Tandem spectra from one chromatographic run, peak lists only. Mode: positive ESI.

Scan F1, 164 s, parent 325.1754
101.0579	5
125.0679	5
126.0540	9
182.0474	10
207.1127	23
208.0277	6
225.1223	29
226.1260	4
307.1647	7
325.1761	100

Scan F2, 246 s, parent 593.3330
343.1646	71
344.1710	100
345.1786	37
346.1851	11
466.2346	4
468.2475	60
469.2572	28
470.2639	18
471.2701	4
591.3107	7
593.3351	81

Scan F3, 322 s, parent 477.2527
395.2289	2
411.2449	2
413.2355	8
414.2358	2
431.2471	31
432.2505	10
433.2496	2
449.2571	100
450.2608	25
451.2609	5
452.2535	1
453.2552	1
467.2712	5

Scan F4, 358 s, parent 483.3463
299.2582	11
483.3437	100

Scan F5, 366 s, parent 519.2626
395.2253	9
413.2357	32
414.2395	7
431.2483	97
432.2510	26
433.2436	5
449.2580	100
450.2631	41
457.2886	6
491.2695	14

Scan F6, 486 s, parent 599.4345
319.1937	19
320.1989	6
337.2046	100
338.2069	18
339.2083	2
341.2007	1
355.2170	17
356.2145	2

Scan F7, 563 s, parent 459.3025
147.1139	5
184.8880	4
235.0502	64
236.0548	13
291.1143	84
292.1161	17
347.1768	100
348.1800	19
403.2387	5
404.2504	4

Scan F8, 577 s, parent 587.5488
558.0144	12
587.5483	100

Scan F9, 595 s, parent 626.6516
190.9018	7
393.9726	3
394.9735	3
395.9614	3
413.9736	3
456.9878	4
476.9989	3
477.9920	4
478.9908	5
479.9886	3
540.0086	3
541.0120	10
542.0140	9
543.0142	2
559.0190	4
622.0250	5
623.0306	100
624.0344	72
625.0355	8

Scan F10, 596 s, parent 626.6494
190.8999	9
208.9262	3
351.9604	3
393.9739	6
394.9685	4
413.9865	4
416.9684	3
456.9861	3
475.9924	3
476.9949	3
477.9917	7
478.9917	9
479.9890	3
540.0103	7
541.0100	19
542.0085	8
559.0164	9
560.0219	3
622.0234	5
623.0320	100
624.0342	84
625.0359	16

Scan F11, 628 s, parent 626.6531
190.8999	9
245.9357	4
332.9575	4
333.9514	2
351.9525	2
393.9777	2
394.9697	3
413.9715	3
476.9998	3
477.9841	4
478.9960	6
479.9911	3
540.0057	6
541.0087	19
542.0099	8
559.0146	6
560.0210	3
622.0325	4
623.0325	100
624.0340	67
625.0360	9

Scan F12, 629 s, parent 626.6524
190.9009	15
208.9130	3
393.9696	3
413.9801	4
456.9911	4
477.0004	4
477.9922	3
478.9906	5
480.0045	3
540.0078	3
541.0085	16
542.0155	5
559.0193	5
560.0228	3
622.0287	5
623.0319	100
624.0345	68
625.0375	9

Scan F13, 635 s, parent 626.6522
190.9014	23
292.9377	4
331.9480	6
393.9746	5
456.9944	4
477.0087	5
477.9870	5
478.9886	6
480.0027	3
540.0027	6
541.0074	22
542.0195	5
560.0220	3
623.0323	100
623.3815	4
624.0361	71
625.0363	7

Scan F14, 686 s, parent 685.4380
609.3949	1
685.4366	100

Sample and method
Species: Mus musculus
Instrument: maXis
Study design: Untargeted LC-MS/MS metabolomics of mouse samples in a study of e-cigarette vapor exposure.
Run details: method: C18 reversed-phase UHPLC, positive mode, maXis Impact; extract: methanol
Dataset: SEED - - E-cig
